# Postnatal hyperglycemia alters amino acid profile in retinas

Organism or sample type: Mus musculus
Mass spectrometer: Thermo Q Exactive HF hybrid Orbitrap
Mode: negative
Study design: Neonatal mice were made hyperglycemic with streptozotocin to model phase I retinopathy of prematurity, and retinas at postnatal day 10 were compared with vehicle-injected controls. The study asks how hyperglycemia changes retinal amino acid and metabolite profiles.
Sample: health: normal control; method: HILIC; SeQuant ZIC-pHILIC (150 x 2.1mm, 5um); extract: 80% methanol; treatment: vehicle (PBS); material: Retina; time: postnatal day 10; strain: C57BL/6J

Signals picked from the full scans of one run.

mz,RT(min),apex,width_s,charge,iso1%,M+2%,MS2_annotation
524.2780,2.83,1.8e5,17,1,29,-,
157.1222,2.85,1.7e6,11,1,8,-,
227.1216,2.88,1.1e6,14,1,10,4,
165.0397,2.91,3.2e5,11,-,-,-,
223.1808,2.91,1.9e5,14,1,12,-,
173.0240,2.93,4.2e5,11,1,3,-,
228.0692,2.96,6.4e5,9,1,10,3,
143.1065,2.99,3.8e5,16,1,7,-,
253.1340,2.99,2.8e5,12,1,15,-,
151.0389,3.12,5.1e5,10,1,7,-,
129.0908,3.14,2.6e5,9,1,6,-,
199.0754,3.16,1.9e6,13,1,13,1,
164.9769,3.16,5.3e5,9,1,3,4,
194.9877,3.16,1.8e5,9,-,-,-,
93.0333,3.16,1.6e5,17,-,-,-,
174.0583,3.27,5.5e5,6,-,-,-,
219.9888,3.27,3.5e5,7,-,-,-,
254.0122,3.27,3.5e5,7,-,-,-,
129.0544,3.27,2.0e5,7,-,-,-,
165.0545,3.27,1.5e5,7,-,-,-,
113.0055,3.30,4.9e6,17,1,2,-,
115.0752,3.30,4.9e5,6,-,-,-,
236.0920,3.30,2.5e5,6,-,-,-,
202.1074,3.30,2.2e5,9,-,-,-,
112.6546,3.30,1.7e5,10,-,-,-,
146.0235,3.30,1.7e5,13,-,-,-,
112.9840,3.32,5.3e8,17,1,2,-,
68.9944,3.32,3.2e7,16,-,-,-,
226.9776,3.32,7.8e6,13,1,4,1,
174.9848,3.35,7.4e6,18,1,3,-,
113.0060,3.35,5.3e6,5,1,2,-,
69.0049,3.35,4.4e5,7,-,-,-,
106.0398,3.37,1.8e7,6,-,-,-,
107.0351,3.37,6.2e6,6,-,-,-,
132.0554,3.37,2.1e6,7,-,-,-,
145.0507,3.37,1.8e6,6,-,-,-,
131.0350,3.37,1.3e6,7,-,-,-,
163.0613,3.37,1.3e6,6,-,-,-,
109.0395,3.37,1.3e6,6,-,-,-,
121.0506,3.37,9.6e5,9,-,-,-,
148.0504,3.37,9.2e5,9,-,-,-,
186.0774,3.37,8.5e5,10,-,-,-,
122.0346,3.37,8.1e5,10,-,-,-,
120.0554,3.37,8.0e5,9,-,-,-,
113.0497,3.37,7.5e5,9,-,-,-,
159.0663,3.37,7.3e5,6,-,-,-,
136.0503,3.37,7.1e5,7,-,-,-,
92.0242,3.37,7.0e5,6,-,-,-,
157.0507,3.37,6.9e5,10,-,-,-,
150.0660,3.37,6.7e5,7,-,-,-,
147.0663,3.37,5.9e5,7,-,-,-,
91.0289,3.37,5.8e5,6,-,-,-,
90.0084,3.37,5.4e5,13,-,-,-,
177.0770,3.37,4.9e5,9,-,-,-,
134.0346,3.37,4.8e5,10,-,-,-,
105.0445,3.37,4.6e5,6,-,-,-,
108.0191,3.37,3.9e5,12,-,-,-,
173.0821,3.37,3.7e5,10,-,-,-,
190.0723,3.37,3.3e5,9,-,-,-,
213.0884,3.37,2.8e5,6,-,-,-,
146.0711,3.37,2.5e5,10,-,-,-,
113.3147,3.37,1.7e5,14,-,-,-,
112.9621,3.40,5.2e6,10,1,2,-,
68.9839,3.40,3.8e5,17,-,-,-,
69.0046,3.40,3.6e5,14,-,-,-,
69.9978,3.40,3.1e5,16,-,-,-,
112.9190,3.42,4.8e5,11,-,-,-,
213.9629,3.42,2.9e5,13,-,-,-,
222.8440,3.42,2.0e5,16,-,-,-,
202.0282,3.42,1.9e5,16,-,-,-,
112.9990,3.44,2.0e5,14,-,-,-,
228.9311,3.44,1.8e5,126,-,-,-,
162.9589,3.47,1.9e5,133,-,-,-,
112.9625,3.49,3.7e6,9,-,-,-,
137.0231,3.53,2.8e5,17,-,-,-,
113.0062,3.55,1.5e6,6,-,-,-,
150.0007,3.57,7.8e5,13,1,7,4,
121.0282,3.57,4.1e5,13,-,-,-,
148.9997,3.62,3.0e5,13,-,-,-,
160.0426,3.62,2.0e5,32,-,-,-,
188.9383,3.62,1.8e5,143,-,-,-,
165.9778,3.71,3.5e6,15,1,6,8,
134.0459,4.05,4.3e5,32,-,-,-,
114.9350,4.05,2.0e5,234,-,-,-,
101.0596,4.05,2.0e5,48,-,-,-,
131.0350,4.07,3.6e5,48,-,-,-,
159.0665,4.07,2.0e5,79,-,-,-,
171.0665,4.07,1.9e5,87,-,-,-,
107.0430,4.10,3.7e5,87,-,-,-,
118.0398,4.10,1.6e5,31,-,-,-,
121.0283,4.27,2.4e5,29,-,-,-,
190.0533,4.37,3.1e5,43,-,-,-,
121.0394,4.43,3.4e6,20,1,6,-,
125.0344,4.43,5.8e5,26,1,4,-,
241.0824,4.46,3.9e5,26,1,9,-,
117.0545,4.63,1.6e5,36,-,-,-,
146.0269,4.74,4.1e5,29,-,-,-,
151.0501,4.74,2.6e5,20,1,7,-,
109.0394,4.80,8.3e5,87,-,-,-,
83.0238,4.80,7.0e5,90,-,-,-,
132.0554,4.80,5.8e5,87,-,-,-,
145.0508,4.80,5.4e5,87,-,-,-,
91.0289,4.80,4.4e5,87,-,-,-,
163.0614,4.80,4.0e5,87,-,-,-,
92.0242,4.80,3.9e5,86,-,-,-,
82.0398,4.80,3.3e5,78,-,-,-,
133.0507,4.80,3.3e5,87,-,-,-,
136.0504,4.80,3.2e5,54,1,5,-,
131.0350,4.80,3.1e5,41,-,-,-,
121.0507,4.80,2.8e5,87,1,5,-,
110.0347,4.80,2.8e5,87,1,4,-,
120.0555,4.80,2.6e5,56,-,-,-,
148.0504,4.80,2.6e5,44,-,-,-,
150.0661,4.80,2.2e5,87,1,8,-,
122.0347,4.80,2.0e5,37,1,5,-,
157.0508,4.80,2.0e5,71,1,8,-,
130.0398,4.80,1.9e5,44,-,-,-,
123.0551,4.80,1.8e5,87,-,-,-,
147.0664,4.80,1.8e5,67,-,-,-,
138.0661,4.80,1.5e5,79,-,-,-,
166.0531,5.07,4.9e5,284,-,-,-,
172.9568,5.07,2.7e5,134,-,-,-,
87.0439,5.09,2.5e5,28,1,4,-,
151.0059,5.09,1.6e5,18,1,4,-,
133.9905,5.19,5.0e5,17,1,3,3,
227.0666,5.26,5.3e5,21,1,9,2,
394.0921,5.40,3.3e5,14,1,11,4,
145.0507,5.47,3.9e5,27,-,-,-,
166.0167,5.50,5.0e6,21,1,4,4,
111.0187,5.59,3.2e6,17,1,4,1,
433.1141,5.63,2.9e5,13,1,13,5,
115.0388,5.65,1.6e5,28,1,5,-,
329.0846,5.76,3.1e5,21,1,11,-,
288.0710,5.76,2.5e5,24,1,11,-,
350.0714,5.76,2.2e5,22,-,-,-,
328.0635,5.76,1.7e5,24,1,12,-,
103.0388,5.78,7.2e5,20,1,3,-,
533.1861,5.78,4.3e5,16,1,20,3,
134.0458,5.83,9.1e6,24,1,5,-,
266.0889,5.83,1.7e6,21,1,11,1,
87.0075,5.89,4.7e5,18,1,3,-,
399.1087,5.89,4.7e5,18,1,18,4,
189.0329,5.89,2.2e5,21,1,7,5,
132.0112,5.94,2.2e6,20,-,-,-,
131.0351,5.94,2.0e5,13,1,14,-,
485.1999,5.98,2.7e5,16,1,19,-,
110.9745,6.04,2.0e5,13,-,-,-,
218.1025,6.09,4.6e6,22,1,9,1,
73.0282,6.15,6.0e5,20,-,-,-,
124.0061,6.15,4.3e5,16,1,2,4,
240.0847,6.15,2.0e5,19,1,10,-,
172.9568,6.19,2.5e5,17,-,-,-,
131.0351,6.22,1.6e5,7,-,-,-,
256.9188,6.31,2.1e5,12,1,3,35,
188.8965,6.35,9.1e5,11,-,-,-,
190.8935,6.38,5.9e5,11,-,-,-,
130.0497,6.38,3.9e5,20,1,4,-,
82.9529,6.42,6.8e6,15,-,-,-,
84.9499,6.42,2.6e6,15,-,-,-,
181.0496,6.45,9.9e5,18,1,8,-,
112.0503,6.45,2.8e5,20,1,4,-,
327.0232,6.52,6.1e6,13,1,9,31,
166.0167,6.52,1.2e6,24,1,3,-,
410.0870,6.57,4.1e5,12,1,14,4,
327.0439,6.59,2.0e5,21,-,-,-,
425.1198,6.59,1.6e5,12,1,21,-,
196.0275,6.64,1.1e6,14,1,5,4,
271.0390,6.64,5.0e5,15,1,10,6,
265.0437,6.64,4.7e5,21,-,-,-,
440.0976,6.64,2.7e5,12,1,13,5,
509.1134,6.64,2.5e5,15,1,18,4,
111.0186,6.66,1.6e7,19,1,4,-,
243.0616,6.66,1.1e7,21,1,9,1,
487.1314,6.66,2.2e6,15,1,16,3,
178.0169,6.66,7.3e5,15,1,5,3,
111.0402,6.70,1.6e5,14,-,-,-,
103.0388,6.72,2.0e6,20,1,4,3,
279.0384,6.72,7.1e5,17,1,8,29,
145.0507,6.72,2.0e5,24,-,-,-,
111.0396,6.75,1.7e5,16,-,-,-,
408.1407,6.77,1.0e6,16,1,19,2,
401.0823,6.77,2.7e5,11,1,14,-,
306.0574,6.79,1.1e6,20,1,10,2,
418.1680,6.79,2.4e5,15,1,11,-,
164.0704,6.82,5.0e6,17,1,8,-,
174.0978,6.82,1.4e6,17,-,-,-,
136.0270,6.82,1.8e5,7,-,-,-,
379.1002,6.84,3.8e6,14,1,13,2,
404.1305,6.84,2.3e5,15,1,19,-,
89.0380,6.87,4.6e5,5,-,-,-,
89.0077,6.89,6.6e5,5,-,-,-,
89.0384,6.91,7.5e5,5,-,-,-,
160.0603,6.91,6.3e5,17,-,-,-,
136.0270,6.91,3.2e5,5,-,-,-,
135.0298,6.93,2.6e7,19,1,5,-,
89.0078,6.93,1.1e6,7,-,-,-,
89.0080,6.95,1.2e6,9,-,-,-,
92.0241,6.95,5.2e5,17,-,-,-,
132.0554,6.95,3.7e5,5,-,-,-,
145.0507,6.95,2.5e5,5,-,-,-,
133.0507,6.95,1.9e5,6,-,-,-,
107.0431,6.95,1.9e5,5,-,-,-,
131.0350,6.95,1.9e5,6,-,-,-,
186.0774,6.95,1.6e5,5,-,-,-,
135.0015,6.97,2.5e5,17,-,-,-,
89.0229,7.00,1.6e8,9,-,-,-,
271.0693,7.00,3.3e5,13,1,14,-,
135.0574,7.00,1.6e5,11,-,-,-,
293.0512,7.02,1.6e6,18,1,10,-,
270.9750,7.02,1.6e5,16,-,-,-,
451.0717,7.04,2.2e5,14,-,-,-,
89.0229,7.06,1.8e8,7,1,4,1,
87.0075,7.06,3.2e5,17,-,-,-,
187.0408,7.08,5.8e6,14,1,6,1,
186.0445,7.08,1.3e6,14,-,-,-,
288.9855,7.08,5.7e5,16,-,-,-,
189.0565,7.08,2.4e5,12,-,-,-,
71.0126,7.08,1.7e5,16,-,-,-,
89.0380,7.11,2.0e6,12,1,4,22,
106.0397,7.13,3.1e6,6,1,4,-,
107.0350,7.13,9.8e5,5,-,-,-,
315.0332,7.13,4.0e5,13,1,11,-,
132.0554,7.13,2.9e5,5,-,-,-,
163.0613,7.13,1.9e5,6,-,-,-,
131.0349,7.13,1.6e5,6,-,-,-,
89.0383,7.15,1.7e6,12,1,4,25,
89.0077,7.15,1.4e6,5,-,-,-,
89.0082,7.15,1.0e6,6,-,-,-,
157.0119,7.15,7.9e5,26,1,5,-,
197.0047,7.17,2.6e5,11,-,-,-,
172.9568,7.19,4.4e5,13,-,-,-,
220.0080,7.19,1.8e5,11,-,-,-,
221.0114,7.23,5.0e5,5,-,-,-,
306.0574,7.25,3.1e5,17,1,9,3,
103.0136,7.25,1.7e5,5,-,-,-,
235.9528,7.30,3.7e5,17,-,-,-,
146.9647,7.36,3.0e6,13,-,-,-,
130.0860,7.41,4.7e6,18,1,6,-,
137.1032,7.41,1.1e6,17,-,-,-,
103.0136,7.41,6.6e5,17,-,-,-,
217.0821,7.41,5.6e5,12,1,7,-,
193.0707,7.41,2.1e5,18,1,7,-,
280.0781,7.41,1.6e5,12,1,8,-,
352.0506,7.44,1.6e5,13,1,10,-,
123.9875,7.44,1.5e5,14,-,-,-,
598.1498,7.47,1.7e5,9,1,22,-,
330.0685,7.49,2.5e6,19,-,-,-,
267.1526,7.51,2.3e5,9,-,-,-,
119.0337,7.56,1.8e5,15,-,-,-,
172.9568,7.56,1.7e5,6,-,-,-,
92.0241,7.59,2.5e5,21,-,-,-,
134.0479,7.59,2.2e5,15,-,-,-,
351.0553,7.59,2.0e5,31,-,-,-,
264.1085,7.59,1.9e5,19,1,11,-,
128.0077,7.59,1.6e5,12,-,-,-,
128.0340,7.61,1.7e7,15,1,5,-,
267.1498,7.61,2.9e5,13,1,11,-,
470.1887,7.61,2.8e5,15,1,18,-,
331.0718,7.61,2.5e5,19,-,-,-,
289.0549,7.61,2.4e5,32,-,-,-,
267.0727,7.66,4.8e7,19,1,11,1,
135.0299,7.66,9.4e6,21,1,5,-,
535.1538,7.66,3.0e6,15,1,17,3,C20H23N8O10-
396.1155,7.66,6.0e5,15,1,15,2,
268.0704,7.66,5.8e5,19,1,7,9,
803.2359,7.66,1.7e5,16,1,31,11,
160.0603,7.72,2.8e5,16,1,8,-,
557.1358,7.72,1.9e5,23,-,-,-,
137.1032,7.86,1.2e6,17,-,-,-,
131.0894,7.86,1.6e5,19,-,-,-,
187.0714,7.88,7.6e5,14,1,7,-,
178.0710,7.88,2.9e5,14,1,6,-,
116.0704,7.88,1.6e5,16,1,6,-,
126.9037,7.93,9.9e5,13,-,-,-,
144.0290,7.93,4.3e5,15,1,5,-,
215.8368,7.93,2.4e5,16,-,-,-,
126.0184,7.93,1.7e5,13,1,5,-,
146.0447,8.01,3.2e6,15,1,5,-,
176.0012,8.01,4.0e5,14,1,6,5,
148.0425,8.05,4.4e6,16,1,5,4,
137.0344,8.05,2.4e5,15,1,6,-,
154.0564,8.09,1.2e6,16,-,-,-,
119.0337,8.09,5.0e5,15,1,4,-,
203.0816,8.11,5.1e6,19,1,12,1,
189.0394,8.13,4.7e6,15,1,7,1,
124.9901,8.13,3.5e6,15,1,2,3,
225.0638,8.13,3.8e5,21,1,10,-,
185.0211,8.19,1.8e6,15,1,4,1,
189.0757,8.22,1.6e5,15,1,7,-,
377.0484,8.24,2.8e5,14,1,10,2,
155.0450,8.29,2.7e5,14,1,8,-,
242.0776,8.40,3.0e6,16,1,9,1,
110.0347,8.40,4.3e5,16,1,4,-,
226.9956,8.40,1.7e5,26,-,-,-,
151.0249,8.42,3.1e6,17,1,5,1,
243.0616,8.54,9.2e5,17,1,9,1,
163.0600,8.54,2.3e5,14,1,5,-,
150.0408,8.66,1.3e7,19,1,5,-,
323.0729,8.66,5.5e5,16,1,10,-,
301.0910,8.66,5.3e5,13,1,10,-,
133.0143,8.66,4.5e5,17,1,4,-,
151.0379,8.66,2.0e5,16,1,5,-,
129.0180,8.68,2.0e6,33,1,4,1,
152.9946,8.68,2.8e5,15,1,3,-,
191.0187,8.70,3.5e6,22,1,6,1,
172.0229,8.70,5.0e5,24,-,-,-,
172.9568,8.83,6.6e5,74,-,-,-,
95.9789,8.83,1.7e5,219,-,-,-,
116.0704,8.97,3.5e6,16,1,5,-,
122.0842,8.97,6.5e5,15,-,-,-,
179.0550,9.03,1.4e6,15,1,6,1,
587.1581,9.03,1.6e5,22,1,24,-,
282.0837,9.06,1.6e7,19,1,11,1,Guanosine; C10H13N5O5 [M-H]-
565.1759,9.06,8.9e5,16,1,19,3,C20H25N10O10-
304.0658,9.06,3.3e5,25,1,11,-,
283.0813,9.06,2.3e5,19,1,7,6,
149.0443,9.15,1.6e5,14,1,5,-,
114.0547,9.22,3.7e6,17,1,5,-,
254.0148,9.22,4.9e5,52,-,-,-,
120.0686,9.22,4.7e5,15,-,-,-,
226.0383,9.31,1.5e5,26,1,7,6,
167.0121,9.38,1.6e5,13,-,-,-,
372.0931,9.40,5.8e5,17,1,15,2,
354.0826,9.40,3.4e5,19,1,14,2,
383.1219,9.43,1.5e6,13,1,18,2,C18H20N2NaO6-
202.0476,9.43,6.4e5,21,1,9,-,
354.0314,9.43,5.1e5,13,1,5,6,
361.1402,9.43,2.8e5,11,1,17,-,
168.0768,9.43,1.8e5,12,1,7,-,
180.0655,9.46,1.3e7,16,1,9,-,
190.0928,9.46,1.5e6,16,-,-,-,
393.1494,9.46,2.8e5,15,1,10,-,
287.0516,9.48,1.3e6,15,1,10,1,
111.0187,9.48,2.4e5,13,1,3,-,
135.0285,9.58,9.6e6,17,1,4,1,
327.0564,9.58,1.0e6,12,1,10,2,
341.1712,9.60,2.3e5,11,1,15,-,
309.0458,9.60,1.6e5,18,1,12,-,
105.9347,9.67,2.1e5,42,-,-,-,
222.0975,9.72,2.5e6,14,1,7,1,
101.0231,9.74,9.4e5,15,1,3,-,
158.0447,9.76,2.1e5,11,1,6,-,
245.0425,9.81,1.7e6,12,1,6,1,
106.0398,9.85,5.1e5,9,-,-,-,
179.0551,9.85,2.6e5,14,1,5,-,
107.0350,9.85,1.8e5,6,-,-,-,
307.0666,9.87,2.3e5,12,1,11,-,
383.1139,9.89,4.0e5,15,1,13,4,
123.9008,9.92,4.0e5,22,-,-,-,
320.0917,9.94,1.7e5,15,1,11,4,
102.0548,10.08,2.0e5,19,1,4,-,
270.9454,10.12,8.7e5,11,1,6,99,
215.0320,10.12,2.4e5,21,1,7,33,
80.9156,10.14,3.5e5,16,-,-,-,
165.0393,10.17,1.2e6,11,1,4,1,
145.0130,10.17,5.0e5,21,1,5,-,
78.9176,10.17,3.2e5,14,-,-,-,
189.0031,10.19,3.9e5,17,1,8,-,
130.9561,10.19,1.9e5,15,-,-,-,
208.9337,10.22,1.4e6,13,-,-,-,
92.9268,10.22,8.9e5,17,-,-,-,
326.0643,10.22,6.8e5,9,1,10,34,
94.9239,10.22,5.8e5,17,-,-,-,
210.9308,10.22,5.1e5,13,-,-,-,
290.0878,10.22,3.9e5,10,1,10,-,
330.9184,10.22,2.7e5,10,1,22,39,
286.9115,10.22,1.7e5,13,-,-,-,
245.0063,10.22,1.7e5,22,1,8,38,
96.9685,10.24,1.4e7,17,1,0,39,
157.0356,10.24,3.4e6,12,1,3,1,
191.0188,10.24,1.0e6,17,1,6,64,
99.0075,10.24,6.3e5,51,-,-,-,
195.0095,10.24,2.2e5,11,1,5,-,
117.0181,10.24,2.0e5,17,1,6,-,
217.0476,10.27,2.0e6,11,1,5,31,
170.8321,10.27,1.3e6,26,1,4,52,
226.0117,10.27,8.8e5,22,-,-,-,
308.0982,10.27,8.8e5,13,1,11,2,
228.0085,10.27,3.0e5,21,-,-,-,
134.8934,10.27,2.6e5,14,-,-,-,
226.9956,10.29,1.8e7,22,1,0,35,
227.9991,10.29,1.2e6,22,-,-,-,
208.9849,10.29,1.1e6,25,1,5,31,
168.8351,10.29,8.1e5,26,-,-,-,
146.0447,10.29,6.8e5,11,1,4,-,
142.9974,10.29,6.5e5,24,1,5,-,
197.8070,10.29,5.2e5,5,-,-,-,
111.0075,10.29,4.8e5,62,-,-,-,
162.8380,10.29,4.7e5,5,-,-,-,
160.8409,10.29,4.3e5,5,-,-,-,
195.8099,10.29,3.4e5,11,-,-,-,
174.8279,10.29,2.3e5,25,-,-,-,
199.8040,10.29,2.2e5,7,-,-,-,
132.8666,10.33,5.5e5,33,-,-,-,
134.8638,10.33,2.8e5,32,-,-,-,
115.0024,10.33,1.8e5,22,-,-,-,
106.0398,10.36,2.2e5,5,-,-,-,
181.0707,10.42,6.5e5,17,1,5,-,
275.0536,10.42,2.1e5,20,1,8,32,
172.9569,10.54,3.2e5,16,-,-,-,
